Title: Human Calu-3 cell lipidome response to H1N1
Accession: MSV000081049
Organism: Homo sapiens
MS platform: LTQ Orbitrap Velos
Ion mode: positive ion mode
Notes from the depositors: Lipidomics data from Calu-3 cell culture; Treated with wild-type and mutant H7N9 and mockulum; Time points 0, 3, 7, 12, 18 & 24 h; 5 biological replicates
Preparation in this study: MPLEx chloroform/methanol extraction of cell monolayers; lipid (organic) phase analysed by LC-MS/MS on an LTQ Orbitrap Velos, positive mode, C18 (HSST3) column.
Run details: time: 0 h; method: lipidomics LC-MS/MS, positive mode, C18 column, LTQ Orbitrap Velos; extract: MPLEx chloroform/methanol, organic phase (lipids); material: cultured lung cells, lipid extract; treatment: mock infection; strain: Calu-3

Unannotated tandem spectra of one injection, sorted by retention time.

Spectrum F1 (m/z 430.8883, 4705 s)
208.8916  10
210.9016  4
318.9085  51
320.9158  100

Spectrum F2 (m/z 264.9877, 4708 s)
221.9923  6
222.9763  100
223.9779  46
224.9785  13
264.9868  82

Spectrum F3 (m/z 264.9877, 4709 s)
111.1191  9
165.1684  11
205.0627  23
206.0665  10
207.0841  8
219.1247  12
229.2903  10
246.2237  12
247.1490  100
248.1550  9

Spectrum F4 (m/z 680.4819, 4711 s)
568.4052  16
595.4380  10
601.5463  7
620.0699  19
620.9341  7
624.2538  52
635.3424  8
645.5306  11
662.5601  100
663.4254  69

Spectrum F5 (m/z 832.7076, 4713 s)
183.9642  100
184.9974  18
186.0377  11
355.0295  19
772.4908  8
773.9492  16
798.7035  6
809.2070  6
814.7178  25
815.7581  18

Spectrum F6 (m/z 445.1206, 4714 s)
147.0896  18
203.1797  27
216.1043  20
313.3328  18
361.2549  23
384.9071  34
426.2050  38
427.3031  96
428.3989  47
429.1764  100

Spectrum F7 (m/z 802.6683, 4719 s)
183.9980  100
784.7200  17

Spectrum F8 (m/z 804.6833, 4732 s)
183.9814  100
185.0962  4
591.4431  10
663.5422  9
744.1172  7
786.5442  14
787.6390  12

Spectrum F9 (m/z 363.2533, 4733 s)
99.0899  20
148.9959  14
195.0865  10
247.0110  100
265.1013  16
302.9154  33
303.9842  10
327.2976  9
345.2007  37
346.1215  10

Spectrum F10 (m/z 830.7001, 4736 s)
184.0097  100
812.7521  7

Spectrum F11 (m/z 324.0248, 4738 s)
264.0044  100
264.9800  53
305.2937  9
306.2101  19

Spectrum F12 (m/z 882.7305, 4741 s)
184.0630  100
600.3198  9
616.6296  9
625.9584  10
822.6284  26
823.8016  38
824.5619  7
858.6482  7
864.7228  46
865.7296  18

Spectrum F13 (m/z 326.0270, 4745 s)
223.9781  6
224.9787  33
266.0056  42
266.9892  100

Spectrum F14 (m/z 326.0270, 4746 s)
265.0462  9
266.0078  100
266.9913  36
307.2776  6
308.2545  11
309.2528  6

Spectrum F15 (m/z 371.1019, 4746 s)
111.0439  6
149.0446  12
151.0409  5
195.0354  9
266.9991  15
281.0511  6
285.0092  100
299.0603  8
301.0586  5
355.0695  37

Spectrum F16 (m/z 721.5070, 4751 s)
183.9885  100
538.6261  11
595.4723  18
660.9218  12
661.5312  20
689.4410  13
702.6747  16
703.5454  50
704.4951  23
705.4883  13

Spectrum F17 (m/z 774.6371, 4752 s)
183.9969  100
744.1633  5
756.7535  21
757.8568  5
766.1733  5

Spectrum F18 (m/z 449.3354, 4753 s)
290.2517  17
291.2233  14
389.1232  38
390.0735  16
390.9506  28
413.4675  12
431.3632  100
432.3015  24
433.1675  13
440.5148  8

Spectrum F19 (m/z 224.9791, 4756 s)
101.1329  9
151.0616  10
155.0724  8
164.9827  16
168.1078  33
179.1137  33
183.1239  17
189.1623  13
207.2058  100
208.2291  45

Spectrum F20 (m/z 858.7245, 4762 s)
184.0321  100
185.0436  19
186.0968  7
798.6776  8
840.2517  6
841.2678  44
841.9517  12

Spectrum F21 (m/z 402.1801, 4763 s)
200.1596  7
234.2187  7
272.1927  8
342.2399  25
343.1754  8
358.3337  7
383.2845  22
384.3022  78
385.1559  100
393.0683  14

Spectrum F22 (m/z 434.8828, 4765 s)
177.9320  5
210.9981  11
320.9579  29
322.9137  100
324.9069  36
416.5008  6
417.4011  10

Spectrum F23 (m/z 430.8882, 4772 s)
208.8771  9
210.9773  5
311.3440  5
318.9415  53
320.9102  100
343.0601  5
413.2072  8

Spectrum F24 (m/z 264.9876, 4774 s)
221.9925  6
222.9764  100
223.9780  53
224.9787  16
264.9869  86

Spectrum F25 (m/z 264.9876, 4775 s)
151.1546  9
167.2140  10
181.1114  11
205.0632  19
206.1486  16
207.0656  18
219.2760  13
229.2436  12
246.2638  15
247.1586  100

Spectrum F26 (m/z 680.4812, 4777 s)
530.1771  9
620.1273  11
622.0228  13
622.9790  16
624.5226  39
634.3943  12
636.3647  10
652.3660  10
662.4804  100
663.5207  89

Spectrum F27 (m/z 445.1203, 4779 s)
311.3755  14
341.1021  14
371.3656  14
385.1550  31
387.1645  24
403.3654  18
427.2395  100
428.4608  34
429.2632  88
435.9871  14

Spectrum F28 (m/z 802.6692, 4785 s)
183.9837  100
784.5831  6

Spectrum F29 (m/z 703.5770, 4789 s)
183.9834  62
339.2863  19
364.2959  37
365.3190  25
503.3119  13
504.4156  13
591.5150  12
643.3698  14
685.5618  100
686.6700  44

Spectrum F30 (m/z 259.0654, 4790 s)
175.1104  16
199.1694  39
201.0986  22
203.2570  16
213.1250  29
217.1838  53
227.1324  18
231.0821  18
241.1064  100
242.1400  18
